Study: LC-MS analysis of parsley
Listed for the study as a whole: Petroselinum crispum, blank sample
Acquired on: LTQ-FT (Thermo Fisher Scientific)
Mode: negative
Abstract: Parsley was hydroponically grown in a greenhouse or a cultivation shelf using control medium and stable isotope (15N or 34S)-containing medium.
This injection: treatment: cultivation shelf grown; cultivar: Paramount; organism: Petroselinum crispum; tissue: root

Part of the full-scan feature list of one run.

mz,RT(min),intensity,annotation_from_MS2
729.2237,42.52,2.2e5,
507.2083,42.56,2.5e5,
543.1719,42.59,1.1e5,
771.1985,42.62,9.6e4,
725.1926,42.65,2.3e5,
385.1139,42.72,1.5e5,
587.1982,42.76,1.8e5,
387.0934,42.79,1.1e5,
589.1772,42.83,3.6e5,
907.2899,42.83,7.8e4,
1109.3751,42.87,9.0e4,
1085.3897,42.91,7.8e5,
625.3083,42.91,7.6e4,
565.1921,42.95,7.3e6,
648.2301,42.95,1.7e5,
582.1831,42.95,9.5e4,
1139.3843,42.99,8.5e5,
575.1986,42.99,9.5e4,
619.1874,43.03,3.0e6,
1239.3874,43.03,2.0e5,
413.1455,43.03,7.6e4,
803.2407,43.11,8.9e4,
421.0811,43.15,7.8e4,
639.1564,43.19,8.2e4,
695.1828,43.42,8.7e4,
741.1878,43.45,3.4e5,
621.2024,43.49,1.5e5,
619.1870,43.53,3.2e6,
1239.3864,43.53,3.8e5,
575.1985,43.53,1.2e5,
275.0673,43.57,2.1e5,
687.2292,43.57,1.3e5,
895.2616,43.60,8.1e5,
877.2773,43.60,4.4e5,
1107.3479,43.64,1.7e5,
535.1824,43.67,9.2e4,
811.2572,43.71,1.2e5,
683.2092,43.71,1.1e5,
581.1878,43.71,8.7e4,
739.2928,43.74,3.0e5,
509.2240,43.74,2.5e5,
275.0671,43.81,1.2e6,
203.0825,43.81,7.8e4,
669.2034,43.85,3.2e5,
945.2783,43.85,2.6e5,
579.1721,43.85,1.3e5,
551.1414,43.89,2.3e6,
809.2412,43.89,2.0e5,
203.0826,43.89,8.8e4,
567.1351,44.11,5.5e5,
675.1772,44.26,1.8e5,
595.2969,44.52,7.6e4,
497.1299,44.55,1.7e5,
451.1243,44.59,3.8e5,
629.1719,44.59,1.4e5,
607.1666,44.73,2.3e5,
541.1563,44.76,8.9e4,
561.1825,44.82,1.5e5,
433.1715,44.86,1.8e5,
693.1303,44.90,2.4e5,
409.1174,44.90,1.1e5,
387.1661,44.90,1.1e5,
863.3196,44.90,9.9e4,
843.2576,44.93,7.9e4,
1137.3554,44.97,2.2e5,
617.1726,45.00,1.4e5,
411.0935,45.00,1.3e5,
413.1454,45.03,2.6e5,
705.1872,45.07,8.7e6,C28H32F3N4O14-
1411.3896,45.07,3.3e5,
1117.2920,45.07,2.1e5,
617.2090,45.07,9.2e4,
659.1836,45.07,7.6e4,
469.1352,45.11,4.3e5,
1175.3343,45.11,2.4e5,
575.1410,45.15,8.1e4,
811.1940,45.22,2.5e5,
509.2242,45.22,1.8e5,
579.2084,45.32,4.9e5,
605.1877,45.32,7.5e4,
1143.3591,45.35,8.0e4,
564.1438,45.39,9.7e5,
845.7165,45.43,1.5e6,
846.2185,45.43,6.5e5,
609.1300,45.43,1.1e5,
964.8369,45.43,8.1e4,
962.2562,45.43,8.0e4,
697.1618,45.46,2.5e5,
868.7187,45.46,2.4e5,
626.1355,45.49,8.5e5,
599.1176,45.49,1.5e5,
1163.2617,45.49,1.1e5,
1130.2993,45.49,1.1e5,
1169.3337,45.49,9.8e4,
562.0762,45.49,7.5e4,
1173.2905,45.53,1.6e6,
692.1829,45.53,2.9e5,
916.2391,45.53,7.4e4,
1127.2877,45.57,3.2e6,
519.2149,45.57,8.9e4,
